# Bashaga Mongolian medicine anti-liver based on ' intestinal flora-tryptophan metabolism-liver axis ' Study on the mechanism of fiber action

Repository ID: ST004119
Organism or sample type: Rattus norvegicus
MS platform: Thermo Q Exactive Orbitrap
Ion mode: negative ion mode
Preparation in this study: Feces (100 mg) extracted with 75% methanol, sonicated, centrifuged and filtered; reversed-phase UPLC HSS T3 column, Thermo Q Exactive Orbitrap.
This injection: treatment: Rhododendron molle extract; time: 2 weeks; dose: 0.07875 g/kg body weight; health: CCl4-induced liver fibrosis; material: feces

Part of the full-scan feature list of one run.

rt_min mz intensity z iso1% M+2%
1.45 334.125 7.7e4 - - -
1.45 325.107 6.1e4 - - -
1.45 194.905 4.2e4 - - -
1.45 226.944 4.1e4 - - -
1.49 125.872 4.9e5 - - -
1.49 204.004 4.2e5 - - -
1.49 270.911 4.2e5 - - -
1.49 168.027 3.2e5 - - -
1.49 219.969 3.1e5 - - -
1.49 231.023 2.7e5 - - -
1.49 272.908 2.5e5 - - -
1.49 163.846 2.1e5 - - -
1.49 164.926 2.0e5 - - -
1.49 203.991 1.9e5 - - -
1.49 209.833 1.9e5 - - -
1.49 355.118 1.9e5 - - -
1.49 241.793 1.7e5 - - -
1.49 331.046 1.6e5 - - -
1.49 236.034 1.6e5 - - -
1.49 306.999 1.6e5 - - -
1.49 381.109 1.6e5 - - -
1.49 225.061 1.5e5 - - -
1.49 161.849 1.5e5 - - -
1.49 306.887 1.5e5 - - -
1.49 317.147 1.4e5 - - -
1.49 315.081 1.4e5 - - -
1.49 221.966 1.4e5 - - -
1.49 308.885 1.2e5 - - -
1.49 156.894 1.1e5 - - -
1.49 231.011 1.1e5 - - -
1.49 126.880 1.0e5 - - -
1.49 243.790 1.0e5 - - -
1.49 170.870 8.8e4 - - -
1.49 243.936 8.2e4 - - -
1.49 285.963 8.0e4 - - -
1.49 272.974 7.7e4 - - -
1.49 168.033 7.6e4 - - -
1.49 128.877 7.6e4 - - -
1.49 180.033 7.5e4 - - -
1.49 299.996 7.3e4 - - -
1.49 214.020 7.3e4 - - -
1.49 129.866 7.0e4 - - -
1.49 166.923 6.8e4 - - -
1.49 296.924 6.7e4 - - -
1.49 118.932 6.3e4 - - -
1.49 217.865 5.6e4 - - -
1.49 157.486 4.6e4 - - -
1.52 136.891 4.7e5 - - -
1.52 469.052 2.4e5 - - -
1.52 135.894 1.9e5 - - -
1.52 259.999 1.8e5 - - -
1.52 246.988 1.5e5 - - -
1.52 217.931 1.3e5 - - -
1.52 346.010 1.3e5 - - -
1.52 183.970 1.3e5 - - -
1.52 102.055 1.1e5 - - -
1.52 373.138 1.1e5 - - -
1.52 446.178 1.0e5 - - -
1.52 256.050 1.0e5 - - -
1.52 182.012 8.7e4 - - -
1.52 315.980 8.1e4 - - -
1.52 132.899 6.4e4 - - -
1.52 343.111 5.8e4 - - -
1.52 192.087 5.8e4 - - -
1.52 188.014 5.6e4 - - -
1.52 379.020 5.5e4 - - -
1.52 202.083 5.1e4 - - -
1.52 286.060 4.9e4 - - -
1.52 333.060 4.6e4 - - -
1.52 223.002 4.1e4 - - -
1.52 241.758 3.9e4 - - -
1.52 291.120 3.8e4 - - -
1.56 213.007 3.9e5 - - -
1.56 245.043 3.1e5 - - -
1.56 267.944 2.8e5 - - -
1.56 225.007 2.8e5 - - -
1.56 315.014 2.7e5 - - -
1.56 231.018 2.5e5 - - -
1.56 245.971 2.5e5 - - -
1.56 270.959 2.4e5 - - -
1.56 193.035 2.2e5 - - -
1.56 182.996 2.0e5 - - -
1.56 185.012 1.8e5 - - -
1.56 162.076 1.7e5 - - -
1.56 229.998 1.7e5 - - -
1.56 242.075 1.4e5 - - -
1.56 212.013 1.3e5 - - -
1.56 299.961 1.3e5 - - -
1.56 210.007 1.3e5 - - -
1.56 259.066 1.2e5 - - -
1.56 343.124 1.2e5 - - -
1.56 123.901 1.1e5 - - -
1.56 188.002 1.1e5 - - -
1.56 304.046 1.1e5 - - -
1.56 277.973 1.1e5 - - -
1.56 136.909 1.0e5 - - -
1.56 143.034 1.0e5 - - -
1.56 439.078 1.0e5 - - -
1.56 273.146 1.0e5 - - -
1.56 269.942 9.7e4 - - -
1.56 288.953 9.6e4 - - -
1.56 301.958 9.5e4 - - -
1.56 164.038 9.1e4 - - -
1.56 196.028 9.0e4 - - -
1.56 237.938 8.4e4 - - -
1.56 324.094 8.3e4 - - -
1.56 242.052 8.1e4 - - -
1.56 181.071 8.1e4 - - -
1.56 234.044 8.1e4 - - -
1.56 276.030 8.0e4 - - -
1.56 240.018 7.9e4 - - -
1.56 263.985 7.5e4 - - -
1.56 294.018 7.5e4 - - -
1.56 137.891 6.9e4 - - -
1.56 186.855 6.9e4 - - -
1.56 201.980 6.3e4 - - -
1.56 168.980 6.1e4 - - -
1.56 259.013 6.0e4 - - -
1.56 243.062 5.9e4 - - -
1.56 261.978 5.7e4 - - -
1.56 313.950 5.6e4 - - -
1.56 214.033 5.3e4 - - -
1.56 157.061 4.8e4 - - -
1.56 182.896 4.4e4 - - -
1.56 325.000 4.0e4 - - -
1.56 125.898 3.4e4 - - -
1.56 249.019 3.1e4 - - -
1.56 150.970 2.8e4 - - -
1.59 187.860 5.0e5 - - -
1.59 309.887 4.3e5 - - -
1.59 149.045 4.0e5 - - -
1.59 170.996 3.9e5 - - -
1.59 311.884 3.8e5 - - -
1.59 341.894 3.7e5 - - -
1.59 339.898 3.6e5 - - -
1.59 189.857 3.4e5 - - -
1.59 143.864 3.4e5 - - -
1.59 174.828 2.4e5 - - -
1.59 113.023 2.4e5 - - -
1.59 173.092 2.4e5 - - -
1.59 131.034 1.9e5 - - -
1.59 199.028 1.9e5 - - -
1.59 271.915 1.5e5 - - -
1.59 178.071 1.5e5 - - -
1.59 313.881 1.5e5 - - -
1.59 274.013 1.5e5 - - -
1.59 268.086 1.2e5 - - -
1.59 307.915 1.1e5 - - -
1.59 204.087 1.1e5 - - -
1.59 176.825 9.8e4 - - -
1.59 323.978 9.6e4 - - -
1.59 148.909 9.1e4 - - -
1.59 333.932 8.9e4 - - -
1.59 356.146 8.7e4 - - -
1.59 187.019 8.7e4 - - -
1.59 211.001 8.5e4 - - -
1.59 195.007 8.4e4 - - -
1.59 231.968 7.6e4 - - -
1.59 301.926 7.2e4 - - -
1.59 145.861 7.0e4 - - -
1.59 152.995 6.8e4 - - -
1.59 286.954 6.5e4 - - -
1.59 262.961 6.4e4 - - -
1.59 221.023 6.3e4 - - -
1.59 178.883 5.9e4 - - -
1.59 248.971 5.8e4 - - -
1.59 159.878 5.8e4 - - -
1.59 267.030 5.6e4 - - -
1.59 349.010 5.5e4 - - -
1.59 321.130 5.2e4 - - -
1.59 262.999 5.1e4 - - -
1.59 175.024 5.0e4 - - -
1.59 191.854 5.0e4 - - -
1.59 320.019 4.9e4 - - -
1.59 400.147 4.8e4 - - -
1.59 297.970 4.7e4 - - -
1.59 723.151 3.9e4 - - -
1.59 253.014 3.9e4 - - -
1.59 316.071 3.7e4 - - -
1.59 175.072 3.7e4 - - -
1.59 200.972 3.0e4 - - -
1.63 197.012 5.1e5 - - -
1.63 222.829 5.0e5 - - -
1.63 224.827 4.7e5 - - -
1.63 237.933 4.6e5 - - -
1.63 247.962 2.9e5 - - -
1.63 195.050 2.1e5 - - -
1.63 277.904 2.1e5 - - -
1.63 237.018 1.6e5 - - -
1.63 239.931 1.5e5 - - -
1.63 169.017 1.3e5 - - -
1.63 126.904 1.3e5 - - -
1.63 179.001 1.2e5 - - -
1.63 171.946 1.1e5 - - -
1.63 183.878 9.7e4 - - -
1.63 291.952 8.3e4 - - -
1.63 201.920 7.8e4 - - -
1.63 185.875 7.7e4 - - -
1.63 293.968 6.3e4 - - -
1.63 219.008 6.2e4 - - -
